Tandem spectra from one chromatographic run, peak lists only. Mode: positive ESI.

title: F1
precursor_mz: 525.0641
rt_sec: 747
mz: [113.0964, 128.9536, 153.0942, 163.0905, 189.0194, 199.0913, 226.9490, 227.1979, 270.2943, 299.1540, 320.8678, 322.8597, 324.0768, 330.8514, 340.3530, 364.1940, 384.2090, 442.1979, 446.2502, 456.2789, 480.5083, 481.5288, 492.5309, 511.4959, 518.8278, 522.3135, 522.5973, 523.2852]
ab: [16, 17, 21, 18, 19, 17, 16, 16, 16, 21, 17, 17, 16, 28, 38, 18, 18, 19, 26, 20, 26, 33, 20, 17, 18, 40, 100, 19]

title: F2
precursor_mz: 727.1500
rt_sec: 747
mz: [135.0010, 226.9511, 247.9181, 307.9757, 317.9043, 350.1083, 364.9274, 371.0247, 397.2703, 419.2744, 420.8817, 430.9059, 453.8758, 461.2282, 469.9201, 522.9205, 525.4860, 525.8301, 595.3792, 639.9448, 657.3749, 685.4409, 686.4473, 687.4395, 703.4466, 723.5490, 724.5114, 725.4077]
ab: [23, 58, 19, 22, 19, 24, 19, 19, 26, 20, 33, 30, 19, 20, 20, 19, 20, 22, 21, 19, 31, 100, 53, 24, 20, 19, 21, 33]

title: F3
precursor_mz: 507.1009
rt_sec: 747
mz: [121.0701, 144.9986, 157.0024, 165.0138, 184.1098, 226.9430, 258.9726, 270.3107, 290.8541, 362.9909, 368.0633, 371.1554, 381.1953, 412.7063, 418.9607, 437.2389, 438.2481, 443.2742, 444.7589, 459.2854, 471.2458, 499.3611, 504.2781, 504.8467, 504.8825, 505.3298, 505.3790, 505.5239]
ab: [26, 26, 22, 32, 23, 21, 20, 20, 23, 21, 27, 36, 29, 20, 20, 100, 31, 24, 21, 23, 24, 25, 27, 26, 30, 35, 22, 50]

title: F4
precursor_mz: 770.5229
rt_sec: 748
mz: [108.0818, 158.9643, 219.0611, 226.9524, 227.9530, 259.8670, 265.9599, 276.0511, 284.8300, 294.9449, 352.8808, 362.9245, 393.2157, 430.9152, 466.5567, 470.9347, 498.9030, 499.8987, 566.8875, 567.9060, 589.0826, 634.8818, 693.7619, 702.8664, 723.3815, 725.1384, 728.4796, 767.7278]
ab: [8, 77, 7, 100, 17, 11, 15, 8, 8, 19, 8, 34, 9, 39, 8, 8, 71, 9, 24, 12, 9, 21, 7, 16, 9, 8, 9, 7]

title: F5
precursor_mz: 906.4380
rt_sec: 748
mz: [116.0534, 158.9640, 226.9511, 227.9567, 256.9619, 265.9599, 294.9424, 302.2187, 362.9279, 415.0467, 430.9129, 494.5620, 495.5745, 498.9089, 499.9128, 566.8884, 592.7936, 605.8972, 634.8806, 669.1974, 702.8712, 729.9700, 741.8643, 770.8498, 771.8688, 838.8237, 903.5670, 904.5565]
ab: [9, 13, 100, 13, 8, 10, 22, 8, 42, 9, 41, 28, 13, 14, 11, 16, 9, 13, 39, 8, 27, 9, 8, 28, 9, 8, 27, 9]

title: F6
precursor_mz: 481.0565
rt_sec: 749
mz: [141.1633, 166.0933, 170.0878, 174.0824, 243.9417, 268.2596, 315.1671, 329.1737, 375.2383, 385.2709, 394.9570, 409.1438, 441.2967, 442.2945, 474.2837, 477.2314, 478.2296, 478.2824, 478.5314, 479.2556, 479.2892, 479.3992]
ab: [35, 40, 35, 26, 36, 35, 39, 31, 26, 30, 30, 26, 100, 25, 32, 30, 22, 65, 27, 58, 30, 28]

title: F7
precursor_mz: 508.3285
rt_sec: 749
mz: [144.1395, 226.9496, 227.9005, 239.9789, 252.2648, 256.2767, 257.2618, 261.1359, 285.2976, 308.8845, 320.8601, 322.3449, 354.8951, 372.9402, 373.1555, 410.4452, 438.2438, 464.5146, 469.8426, 471.2847, 480.5154, 489.8005, 492.5332, 505.2717, 505.5122, 505.7997, 506.5386, 508.3340]
ab: [19, 19, 26, 20, 21, 25, 19, 18, 22, 20, 19, 27, 22, 23, 19, 22, 35, 20, 21, 25, 24, 21, 25, 25, 19, 21, 35, 100]

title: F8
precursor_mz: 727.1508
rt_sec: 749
mz: [150.1289, 158.9621, 181.9557, 189.0960, 236.9576, 252.8859, 284.2962, 286.0002, 302.8799, 311.2115, 335.0387, 336.9358, 365.1822, 400.3547, 430.9016, 521.9424, 522.2016, 524.8338, 550.7766, 593.3510, 657.3662, 685.4319, 686.4392, 723.4326, 724.5082, 725.2670, 725.3582, 725.4396]
ab: [18, 30, 19, 17, 17, 16, 21, 17, 17, 18, 23, 36, 18, 17, 17, 17, 16, 17, 17, 17, 33, 100, 70, 17, 17, 26, 23, 23]

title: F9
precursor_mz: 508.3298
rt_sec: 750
mz: [155.1029, 184.1207, 184.8911, 199.0914, 226.9478, 236.9056, 255.2419, 256.2671, 265.9664, 271.0803, 284.2924, 289.1899, 295.1673, 326.3344, 383.2383, 421.2289, 422.2344, 437.2349, 440.9642, 441.2958, 450.4774, 463.2823, 469.3122, 470.3266, 471.1146, 505.5134, 506.5628, 508.3303]
ab: [58, 40, 35, 37, 70, 35, 38, 49, 37, 35, 59, 53, 35, 41, 41, 40, 37, 95, 36, 58, 45, 47, 37, 41, 40, 100, 84, 59]

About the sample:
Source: Cyanobacteria
MS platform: maXis
Preparation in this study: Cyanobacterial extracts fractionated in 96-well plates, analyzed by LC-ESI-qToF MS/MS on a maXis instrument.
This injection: method: LC-ESI-qToF MS/MS, maXis
Project: Cyanobacteria
